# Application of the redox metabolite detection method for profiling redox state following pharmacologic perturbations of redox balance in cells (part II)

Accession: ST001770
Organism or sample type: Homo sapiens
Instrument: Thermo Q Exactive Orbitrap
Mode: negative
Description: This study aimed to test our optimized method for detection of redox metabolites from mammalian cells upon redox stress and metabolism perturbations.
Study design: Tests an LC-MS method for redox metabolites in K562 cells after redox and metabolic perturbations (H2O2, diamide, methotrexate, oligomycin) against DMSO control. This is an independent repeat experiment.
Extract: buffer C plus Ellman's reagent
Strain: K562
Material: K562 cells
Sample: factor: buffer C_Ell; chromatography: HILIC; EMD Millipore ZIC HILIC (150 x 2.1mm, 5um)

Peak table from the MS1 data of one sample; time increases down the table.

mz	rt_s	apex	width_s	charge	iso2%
312.172	107	3.2e5	11	-	-
763.567	108	1.0e6	19	1	-
274.000	108	9.8e5	8	-	-
205.160	108	8.2e5	17	-	-
241.217	108	7.4e5	9	-	-
276.988	108	5.6e5	9	-	-
253.217	108	5.1e5	14	-	-
305.019	108	5.1e5	8	-	-
293.645	108	2.7e5	8	-	-
167.005	108	2.6e5	11	-	-
94.753	108	2.4e5	8	-	-
522.921	108	2.4e5	12	-	-
377.009	108	2.1e5	9	-	-
299.260	108	2.0e5	8	-	-
227.017	108	1.9e5	6	-	-
780.580	108	1.8e5	11	-	-
319.987	108	1.8e5	9	-	-
337.013	108	1.8e5	9	-	-
277.145	108	1.5e5	11	-	-
407.166	108	1.0e5	6	-	-
391.025	109	9.6e5	8	1	71
260.993	109	7.1e5	11	1	-
818.972	110	9.5e5	6	-	-
334.994	110	9.5e5	7	-	-
349.009	110	9.0e5	10	1	-
422.974	110	7.5e5	8	-	-
275.979	110	7.2e5	8	-	-
290.991	110	6.9e5	7	-	-
378.981	110	6.7e5	9	-	-
224.002	110	6.5e5	8	-	-
151.981	110	4.6e5	8	-	-
209.987	110	4.0e5	11	-	-
322.998	110	3.7e5	6	-	-
168.966	110	3.6e5	11	-	-
138.020	110	3.4e5	15	-	-
265.029	110	2.9e5	11	-	-
480.310	110	2.6e5	9	-	-
271.228	110	2.4e5	7	-	-
91.176	110	2.4e5	30	-	-
223.029	110	2.3e5	19	-	-
481.039	110	2.3e5	11	-	-
416.948	110	1.9e5	11	-	-
435.253	110	1.9e5	17	-	-
420.034	110	1.8e5	6	-	-
674.489	110	1.7e5	25	-	-
289.024	110	1.7e5	8	-	-
269.212	110	1.7e5	11	-	-
485.993	110	1.6e5	9	-	-
422.950	110	1.4e5	6	-	-
244.998	110	1.4e5	8	-	-
464.315	110	1.2e5	6	-	-
363.978	110	1.2e5	6	-	-
506.979	111	3.1e5	7	-	-
251.013	111	2.1e5	5	-	-
294.180	111	1.7e5	11	-	-
311.223	111	6.3e4	13	-	-
199.170	112	8.5e5	13	-	-
848.605	112	8.0e5	41	1	-
584.359	112	6.5e5	13	-	-
395.166	112	3.3e5	7	-	-
165.002	112	2.9e5	11	-	-
522.284	112	2.5e5	11	-	-
343.261	112	2.5e5	9	-	-
492.964	112	2.1e5	5	-	-
351.128	112	1.7e5	4	-	-
239.129	112	1.2e5	4	-	-
355.106	112	1.1e5	4	-	-
597.305	112	1.1e5	11	-	-
478.294	113	1.4e5	13	-	-
456.974	114	1.0e6	11	1	42
582.343	114	5.6e5	11	1	-
367.065	114	3.0e5	9	-	-
639.902	114	2.6e5	9	1	-
365.118	114	2.2e5	5	-	-
551.956	114	2.2e5	9	-	-
778.566	114	2.1e5	9	-	-
297.047	114	2.0e5	4	-	-
508.906	114	2.0e5	4	-	-
457.237	114	1.6e5	6	-	-
235.134	114	1.5e5	5	-	-
313.239	114	1.4e5	6	-	-
272.124	114	1.3e5	6	-	-
351.218	114	1.3e5	6	-	-
394.026	114	1.3e5	6	-	-
471.977	114	1.1e5	9	-	-
616.474	114	1.0e5	29	-	-
407.222	114	7.5e4	4	-	-
698.562	114	7.2e4	9	-	-
243.197	114	6.9e4	6	-	-
236.125	114	6.1e4	6	-	-
585.362	116	1.9e5	13	-	-
503.974	116	1.5e5	11	-	-
498.290	117	8.3e5	11	1	-
349.978	117	7.2e5	10	-	-
258.008	117	6.3e5	4	-	-
332.975	117	3.0e5	10	-	-
226.181	117	2.9e5	21	-	-
436.284	117	2.7e5	14	-	-
281.060	117	2.4e5	6	-	-
376.973	117	2.1e5	5	-	-
112.052	117	2.1e5	103	-	-
236.484	117	2.1e5	5	-	-
100.986	117	2.0e5	15	-	-
474.134	117	1.1e5	6	-	-
238.128	117	1.1e5	9	-	-
269.139	117	1.0e5	4	-	-
437.268	117	9.8e4	6	-	-
698.517	117	7.3e4	9	-	-
556.327	118	1.0e6	13	1	-
332.985	118	1.3e5	10	-	-
354.962	119	6.0e5	7	-	-
329.234	119	5.3e5	11	1	-
757.100	119	5.0e5	8	-	-
350.985	119	3.8e5	14	-	-
337.093	119	3.0e5	4	-	-
743.083	119	2.6e5	9	-	-
483.170	119	2.4e5	8	-	-
251.483	119	2.3e5	10	-	-
356.959	119	2.2e5	6	-	-
554.311	119	1.4e5	9	-	-
253.145	119	1.2e5	5	-	-
395.066	119	9.7e4	13	-	-
355.074	121	8.6e5	12	1	-
74.135	121	5.9e5	6	-	-
83.274	121	4.6e5	11	-	-
409.237	121	2.5e5	15	-	-
431.069	121	1.9e5	11	-	-
401.267	121	1.7e5	9	-	-
292.192	121	1.5e5	12	-	-
249.032	121	1.5e5	6	-	-
230.997	122	5.5e5	8	-	-
389.028	122	2.0e5	9	-	-
192.038	123	8.7e5	11	-	-
333.065	123	8.1e5	6	-	-
333.593	123	7.3e5	11	-	-
289.118	123	5.3e5	7	-	-
74.005	123	5.0e5	11	-	-
396.088	123	3.8e5	11	-	-
530.070	123	3.0e5	9	-	-
320.102	123	3.0e5	14	-	-
289.116	123	2.6e5	10	-	-
333.253	123	2.6e5	5	-	-
185.969	123	2.4e5	9	-	-
243.992	123	2.4e5	6	-	-
544.180	123	2.4e5	9	-	-
433.048	123	2.3e5	10	-	-
235.170	123	2.0e5	19	-	-
264.161	123	1.8e5	7	-	-
340.204	123	1.6e5	13	-	-
452.279	123	1.3e5	14	-	-
76.003	123	1.3e5	9	-	-
81.046	125	8.5e5	43	-	-
641.214	125	8.3e5	6	1	6
114.038	125	2.6e5	19	-	-
344.027	125	2.6e5	7	-	-
426.969	125	1.7e5	11	-	-
315.081	125	1.3e5	10	-	-
305.097	125	1.2e5	11	-	-
270.025	125	9.3e4	6	-	-
343.213	125	8.9e4	6	-	-
448.307	126	9.1e5	12	1	-
347.244	126	2.2e5	7	-	-
214.018	127	8.7e5	6	-	-
229.135	127	3.6e5	6	-	-
351.034	127	3.3e5	6	1	-
819.564	127	2.8e5	22	-	-
341.281	127	2.8e5	12	1	-
514.285	127	2.0e5	9	1	-
844.576	127	1.6e5	17	-	-
795.562	127	1.4e5	32	-	-
129.018	127	1.2e5	17	-	-
259.145	127	1.1e5	9	-	-
277.018	127	1.1e5	4	-	-
259.948	127	9.1e4	5	-	-
253.145	127	7.3e4	15	-	-
517.989	127	5.8e4	9	-	-
325.166	127	5.8e4	4	-	-
430.145	128	1.7e5	10	-	-
646.156	128	6.8e4	6	-	-
197.996	129	5.6e5	9	-	-
199.985	129	5.1e5	6	-	-
209.130	129	4.7e5	9	-	-
243.974	129	4.3e5	6	-	-
122.991	129	3.7e5	11	-	-
393.982	129	3.4e5	9	1	-
199.993	129	1.9e5	9	-	-
185.119	129	1.6e5	13	-	-
852.518	129	1.4e5	13	-	-
261.946	129	9.8e4	9	-	-
289.932	129	9.1e4	5	-	-
223.029	129	8.4e4	39	-	-
255.032	129	8.3e4	10	-	-
780.545	129	8.0e4	9	-	-
457.054	129	7.6e4	6	-	-
171.066	129	6.2e4	9	-	-
221.155	129	6.1e4	9	-	-
391.141	129	6.1e4	6	-	-
298.157	129	5.8e4	9	-	-
346.051	129	5.8e4	4	-	-
243.114	130	2.2e5	9	1	-
